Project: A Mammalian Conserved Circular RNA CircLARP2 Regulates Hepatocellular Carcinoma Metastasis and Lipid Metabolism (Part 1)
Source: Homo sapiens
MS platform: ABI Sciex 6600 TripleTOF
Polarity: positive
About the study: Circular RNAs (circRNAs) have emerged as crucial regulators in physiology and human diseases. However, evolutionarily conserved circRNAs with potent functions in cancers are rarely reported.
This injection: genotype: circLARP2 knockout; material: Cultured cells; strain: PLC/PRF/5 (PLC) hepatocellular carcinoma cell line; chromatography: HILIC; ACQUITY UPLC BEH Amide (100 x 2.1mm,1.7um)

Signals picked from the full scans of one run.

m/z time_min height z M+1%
615.5326 9.28 6.3e6 - -
854.5703 9.28 6.2e6 1 44
1476.0944 9.28 5.2e6 1 87
1435.1208 9.29 2.6e7 1 67
651.5329 9.29 2.4e7 1 42
702.5404 9.29 1.1e7 - -
741.5595 9.29 4.9e6 - -
865.6135 9.29 4.1e6 - -
754.5342 9.30 2.3e7 1 48
678.5405 9.30 1.7e7 1 39
690.5399 9.30 9.6e6 1 54
863.5605 9.30 7.5e6 - -
772.5739 9.30 6.1e6 - -
1502.1140 9.30 4.8e6 1 122
752.5575 9.30 4.5e6 1 62
881.5935 9.30 3.9e6 - -
1569.0890 9.32 5.4e6 - -
698.5543 9.32 3.7e6 - -
1498.1200 9.33 1.4e7 1 93
1596.1127 9.34 4.7e6 - -
864.5645 9.34 3.3e6 - -
887.5614 9.35 2.6e7 1 50
1619.1092 9.35 1.4e7 1 82
605.5393 9.35 5.9e6 - -
629.5390 9.36 1.8e7 - -
1461.1328 9.36 5.5e6 1 100
880.5884 9.37 6.5e6 - -
932.6166 9.37 3.9e6 - -
793.5925 9.39 2.5e7 - -
341.3045 9.40 4.9e6 - -
641.5479 9.41 4.3e6 - -
630.5415 9.41 3.6e6 - -
1524.1305 9.41 5.2e6 - -
1496.0670 9.42 1.1e7 - -
906.5953 9.42 6.6e6 - -
1645.1248 9.42 5.2e6 - -
778.5725 9.42 3.9e6 - -
653.5493 9.42 9.9e6 1 43
794.5939 9.42 8.5e6 - -
217.8791 9.42 3.9e6 - -
858.5979 9.42 3.4e6 - -
703.5418 9.42 3.1e6 - -
1497.0700 9.44 1.1e7 - -
1564.1262 9.44 7.8e6 1 81
536.1649 9.44 4.4e6 - -
492.4763 9.45 1.0e7 1 38
866.6238 9.45 4.5e6 - -
1590.1426 9.45 4.0e6 1 130
1522.0833 9.46 1.2e7 1 96
1521.0918 9.48 3.1e6 - -
820.5826 9.51 9.9e6 1 69
1456.0591 9.51 2.7e6 - -
339.2887 9.51 1.7e6 - -
581.4914 9.51 8.1e6 - -
1480.0743 9.51 7.8e6 - -
1524.0954 9.51 5.8e6 - -
714.5417 9.53 9.1e6 - -
705.5591 9.53 7.1e6 - -
704.5804 9.53 5.8e6 - -
1454.0566 9.53 4.3e6 - -
359.2571 9.53 3.1e6 - -
523.4716 9.54 1.9e6 - -
1481.0764 9.55 7.1e6 1 58
1455.0595 9.55 6.4e6 - -
1593.1643 9.55 4.8e6 1 65
788.5417 9.57 1.7e7 1 49
717.5898 9.57 8.4e6 - -
754.5727 9.57 6.9e6 - -
1598.1453 9.57 5.0e6 - -
715.5453 9.57 3.5e6 - -
889.5780 9.57 2.9e6 - -
518.4923 9.58 1.7e7 1 38
778.5740 9.58 4.4e6 - -
654.5522 9.58 4.0e6 - -
664.4899 9.58 3.6e6 - -
536.5026 9.58 3.0e6 - -
728.5567 9.58 2.9e6 - -
859.6021 9.58 2.7e6 - -
599.5025 9.58 2.0e6 - -
1452.0974 9.60 9.3e6 1 91
1580.1415 9.60 7.8e6 1 99
812.5454 9.60 6.9e6 1 69
1508.0968 9.60 3.1e6 - -
1478.1136 9.61 1.9e7 1 75
262.2524 9.61 3.2e6 - -
1463.1504 9.62 2.2e7 1 76
780.5495 9.62 1.5e7 1 50
1437.1363 9.62 6.6e6 1 83
1592.1592 9.62 5.7e6 - -
1495.1520 9.62 4.7e6 1 91
1510.1134 9.62 4.6e6 1 100
780.5886 9.63 1.1e7 1 39
858.5992 9.63 6.1e6 - -
838.5582 9.65 1.9e7 1 46
663.4517 9.65 2.3e6 - -
740.5572 9.66 1.8e7 1 63
704.5542 9.66 1.7e7 - -
615.5335 9.66 1.5e7 1 48
264.2680 9.66 1.5e7 1 23
502.4973 9.66 7.3e6 - -
538.5183 9.66 5.6e6 - -
522.5215 9.66 3.7e6 - -
892.5872 9.66 2.7e6 - -
1607.1593 9.66 2.5e6 - -
282.2785 9.67 2.6e6 - -
1574.1511 9.69 2.5e7 1 109
864.6381 9.69 4.3e6 1 82
727.5702 9.69 4.2e6 - -
1600.1659 9.70 1.2e7 1 97
736.5840 9.70 1.0e7 1 54
1489.1649 9.70 7.4e6 - -
840.5649 9.70 3.7e6 - -
251.1999 9.70 2.4e6 - -
806.5656 9.73 1.6e7 1 41
846.5986 9.73 1.5e7 1 53
730.5709 9.73 1.1e7 1 38
778.5735 9.73 8.0e6 1 49
702.5414 9.73 7.0e6 1 49
1430.0215 9.73 5.7e6 1 95
718.5640 9.73 5.7e6 - -
880.5895 9.73 4.9e6 1 46
712.4876 9.73 2.8e6 - -
762.6008 9.75 7.8e6 1 58
1506.1395 9.75 6.5e6 - -
863.5626 9.75 4.4e6 1 38
641.5489 9.75 2.6e6 - -
1474.1180 9.76 2.2e7 1 106
1498.0829 9.76 7.8e6 1 87
1422.0880 9.76 5.7e6 1 101
842.6245 9.76 4.6e6 1 61
712.5225 9.76 3.9e6 - -
837.5456 9.76 3.0e6 - -
1448.1037 9.78 1.6e7 1 109
1480.0312 9.78 6.4e6 1 77
313.2730 9.78 2.9e6 - -
1576.1652 9.79 2.3e7 1 90
1550.1487 9.79 2.1e7 1 103
1482.1311 9.79 1.9e7 1 85
1524.1099 9.79 1.2e7 1 94
1456.0349 9.79 7.0e6 1 88
1380.0769 9.79 6.3e6 1 100
1509.1339 9.79 5.3e6 - -
1432.0375 9.79 4.1e6 - -
1507.1372 9.79 3.0e6 - -
1486.1116 9.79 2.9e6 - -
1594.1651 9.79 2.2e6 - -
1534.1132 9.79 2.0e6 - -
797.5865 9.80 2.1e7 - -
1584.1682 9.80 1.1e7 1 107
814.5690 9.80 6.7e6 1 46
430.3791 9.82 3.4e6 - -
280.2629 9.82 2.8e6 - -
330.2783 9.82 1.7e6 - -
1478.1152 9.83 1.2e7 1 79
1410.0856 9.83 7.9e6 1 81
1610.1860 9.83 6.5e6 1 116
1558.1179 9.83 5.8e6 1 98
1508.1301 9.83 5.8e6 1 138
1452.1015 9.83 3.8e6 1 77
1440.0967 9.83 3.7e6 - -
1433.0385 9.83 3.6e6 - -
1555.1504 9.83 3.5e6 - -
704.5795 9.83 3.3e6 - -
251.1998 9.83 2.5e6 - -
341.3043 9.83 2.2e6 - -
1505.1335 9.84 1.2e7 - -
906.6038 9.84 8.9e6 1 53
1483.0462 9.84 8.9e6 1 61
1508.1465 9.84 8.0e6 1 101
653.5491 9.84 7.3e6 1 55
1604.1854 9.84 4.6e6 - -
1506.0461 9.84 4.5e6 1 72
339.2889 9.84 4.3e6 - -
1626.1817 9.84 2.7e6 1 92
889.5781 9.85 6.3e6 1 49
756.5877 9.85 4.1e6 - -
1486.0859 9.85 3.7e6 1 124
1637.2048 9.85 2.8e6 - -
738.5034 9.85 2.5e6 - -
1532.0622 9.87 9.9e6 1 109
1222.8472 9.87 5.5e6 1 88
778.5363 9.87 3.7e6 - -
591.5332 9.87 3.6e6 - -
1541.1544 9.87 2.6e6 - -
1564.1665 9.88 9.5e6 - -
1602.1779 9.88 9.4e6 1 82
1436.0978 9.88 5.3e6 1 134
1466.1124 9.88 4.6e6 1 90
1554.1495 9.88 3.6e6 - -
1500.1346 9.89 1.5e7 1 78
1534.1595 9.89 7.2e6 1 96
1477.1358 9.89 7.2e6 - -
338.3410 9.89 2.9e6 - -
1504.1299 9.91 1.5e7 - -
651.5330 9.91 9.7e6 1 38
1494.1367 9.91 9.6e6 - -
1482.1243 9.91 8.2e6 - -
738.5381 9.91 5.7e6 - -
1526.1301 9.91 5.3e6 - -
1515.1481 9.92 2.5e6 - -
1432.1107 9.93 8.0e6 1 92
1408.1059 9.93 7.0e6 1 98
1451.1248 9.93 2.8e6 - -
778.5948 9.93 2.5e6 - -
763.5396 9.93 2.2e6 - -
618.5535 9.95 1.7e6 - -
1512.1337 9.96 2.6e7 1 90
1438.1183 9.96 1.9e7 1 113
1458.1211 9.96 7.4e6 1 97
1534.1251 9.96 6.6e6 - -
1515.0749 9.96 5.7e6 1 109
1441.0842 9.96 5.3e6 - -
1464.0418 9.96 4.9e6 1 129
641.5485 9.96 3.2e6 - -
781.5917 9.96 2.6e6 - -
438.2966 9.96 2.2e6 - -
1538.1517 9.97 1.6e7 1 75
762.5398 9.97 5.4e6 - -
1410.1178 9.97 3.4e6 - -
266.2837 9.98 7.6e6 - -
750.5770 9.98 7.5e6 - -
1541.1095 9.98 6.9e6 - -
354.2786 9.98 2.7e6 - -
1518.1464 10.02 2.1e7 1 64
364.2603 10.02 2.0e7 1 27
508.2816 10.02 1.6e7 1 29
770.5086 10.02 7.4e6 1 63
1540.1420 10.02 6.6e6 - -
1558.1462 10.02 6.5e6 1 64
1584.1703 10.02 3.9e6 1 66
279.2677 10.02 2.0e6 - -
634.5267 10.04 1.1e7 1 37
655.5648 10.04 3.8e6 - -
637.5174 10.04 3.7e6 - -
1522.0535 10.05 1.5e7 1 104
1520.1069 10.05 1.5e7 1 95
778.5362 10.05 1.3e7 1 59
1464.1367 10.06 2.0e7 1 62
1544.1617 10.06 1.7e7 1 101
1489.1433 10.06 1.3e7 - -
1565.1674 10.06 9.9e6 - -
1556.1621 10.06 9.8e6 1 92
1546.1146 10.06 9.6e6 1 96
1582.1785 10.06 5.9e6 1 92
1491.0624 10.06 5.3e6 - -
1466.0830 10.06 4.8e6 1 109
524.5030 10.06 4.2e6 - -
1591.1859 10.06 2.8e6 - -
704.5229 10.06 2.6e6 - -
1594.1708 10.06 2.5e6 - -
1433.1107 10.06 2.4e6 - -
1411.1277 10.06 2.3e6 - -
549.4868 10.06 2.1e6 - -
633.5227 10.07 2.5e7 - -
506.4925 10.07 1.5e7 1 41
390.2759 10.07 8.0e6 - -
698.5105 10.07 6.8e6 1 43
804.5510 10.07 5.9e6 1 64
591.5335 10.07 5.5e6 - -
1549.0788 10.07 5.3e6 - -
796.5236 10.07 3.9e6 1 68
1517.0777 10.07 3.8e6 - -
832.5820 10.07 3.2e6 - -
757.5916 10.07 3.0e6 - -
488.4821 10.07 2.3e6 - -
839.5618 10.07 2.0e6 - -
814.5587 10.09 1.2e7 1 62
780.6115 10.09 8.7e6 - -
540.5343 10.09 7.0e6 1 43
702.5872 10.09 5.7e6 - -
522.5237 10.09 4.3e6 - -
849.6176 10.09 3.9e6 - -
795.5670 10.09 3.2e6 - -
728.5207 10.09 3.1e6 - -
217.8747 10.09 2.6e6 - -
1093.7318 10.09 2.0e6 - -
730.5347 10.10 1.6e6 - -
1460.1397 10.11 1.5e7 1 65
1434.1253 10.11 1.4e7 1 81
1510.1539 10.11 1.0e7 1 96
1493.1071 10.11 7.4e6 - -
1485.1400 10.11 6.7e6 - -
1527.1501 10.11 4.7e6 - -
1487.1593 10.13 2.4e7 1 66
740.5542 10.13 1.3e7 - -
1540.1730 10.13 1.2e7 1 94
838.5558 10.13 3.7e6 - -
643.5650 10.14 3.8e6 - -
848.6148 10.15 5.2e6 - -
736.5253 10.15 4.4e6 - -
755.5389 10.15 4.0e6 - -
644.5675 10.15 3.0e6 - -
1486.1560 10.16 2.6e7 - -
625.5175 10.16 2.2e7 1 45
1536.1724 10.16 1.3e7 1 104
722.5849 10.16 4.2e6 - -
1052.7064 10.16 3.5e6 - -
1422.1237 10.16 3.5e6 1 71
1520.1331 10.16 3.1e6 - -
1462.1540 10.18 1.4e7 1 85
1562.1887 10.18 1.0e7 1 90
536.5023 10.18 3.8e6 - -
765.5562 10.18 2.0e6 - -
932.6213 10.18 1.9e6 - -
1472.1361 10.19 2.4e6 - -
613.5164 10.19 1.7e6 - -
1535.1348 10.19 1.7e6 - -
807.6049 10.20 1.4e7 - -
609.5226 10.20 1.2e7 1 52
655.5644 10.20 1.1e7 1 41
816.5887 10.20 7.9e6 - -
754.5361 10.20 6.4e6 - -
648.4955 10.20 5.4e6 - -
341.3045 10.20 4.5e6 - -
635.5387 10.21 2.2e6 - -
1498.1546 10.21 2.0e6 1 99
915.5933 10.21 1.9e6 - -
809.5848 10.21 1.7e6 - -
1538.1857 10.22 1.5e7 1 74
1588.2012 10.22 6.3e6 1 128
1564.1936 10.22 5.8e6 1 55
911.5600 10.22 5.1e6 1 47
1656.1142 10.22 2.2e6 - -
889.5778 10.24 2.6e7 1 49
830.6031 10.24 8.1e6 1 43
1516.1670 10.24 7.5e6 1 70
1566.1826 10.24 7.5e6 1 98
934.6345 10.24 6.4e6 1 57
764.6142 10.24 4.9e6 1 66
1604.1951 10.24 4.3e6 - -
1614.2154 10.24 3.7e6 - -
778.5682 10.24 2.6e6 - -
754.5729 10.25 2.6e7 1 46
269.2105 10.25 2.0e6 - -
578.5209 10.25 1.9e6 - -
1473.1415 10.25 1.6e6 - -
279.2312 10.25 1.5e6 - -
818.5667 10.26 4.1e6 1 48
1606.1889 10.26 3.7e6 1 56
1502.1514 10.27 1.4e7 1 85
1552.1678 10.27 1.3e7 1 107
1578.1810 10.27 1.0e7 1 81
1618.1792 10.27 4.5e6 1 60
1568.1717 10.27 4.1e6 1 69
856.5819 10.27 3.9e6 - -
547.3986 10.27 3.7e6 - -
1628.1986 10.27 3.3e6 1 117
1645.1931 10.27 2.7e6 - -
1603.1849 10.27 2.6e6 - -
696.5753 10.27 2.5e6 - -
1613.0965 10.27 2.5e6 - -
1424.1352 10.27 2.4e6 1 66
1576.1638 10.27 2.0e6 1 101
806.5651 10.29 5.0e6 1 52
651.5330 10.29 3.7e6 - -
738.5413 10.29 2.7e6 - -
1583.1793 10.29 1.9e6 - -
617.5491 10.30 2.1e7 1 48
731.5755 10.30 1.7e7 1 31
563.5025 10.30 1.5e7 1 51
792.5517 10.30 1.2e7 1 45
282.2785 10.30 2.1e6 - -
696.4920 10.30 2.1e6 - -
1467.0629 10.30 2.1e6 - -
1442.0928 10.31 8.9e6 1 73
1558.1189 10.31 3.6e6 1 152
1428.0436 10.31 3.6e6 1 88
877.5796 10.31 2.2e6 - -
251.2000 10.31 2.2e6 - -
361.2730 10.32 1.7e7 - -
484.2813 10.32 1.1e7 1 26
1398.0315 10.32 9.2e6 1 91
746.5126 10.32 7.8e6 1 55
1508.1034 10.32 7.7e6 1 81
894.6042 10.32 3.5e6 - -
330.2786 10.32 1.9e6 - -
533.4921 10.34 1.1e7 1 38
438.2973 10.34 3.0e6 - -
1493.0967 10.34 2.5e6 - -
338.3409 10.34 1.9e6 - -
1555.1813 10.35 6.2e6 - -
1534.1156 10.35 5.2e6 1 107
1497.1114 10.35 3.0e6 - -
1522.1240 10.35 2.9e6 - -
1584.1371 10.35 2.8e6 1 101
364.2603 10.36 2.1e7 1 21
1474.0602 10.36 1.7e7 1 89
723.5179 10.36 1.2e7 - -
266.2836 10.36 6.0e6 - -
613.5177 10.36 5.7e6 1 56
510.2969 10.36 4.5e6 - -
362.2766 10.36 4.4e6 - -
311.2575 10.36 4.3e6 - -
1560.1322 10.36 3.9e6 1 86
754.5369 10.37 2.3e7 1 43
768.5522 10.37 1.7e7 1 58
741.5491 10.37 5.2e6 - -
1424.0455 10.37 5.1e6 1 88
390.2760 10.37 4.9e6 - -
621.5226 10.37 2.4e6 - -
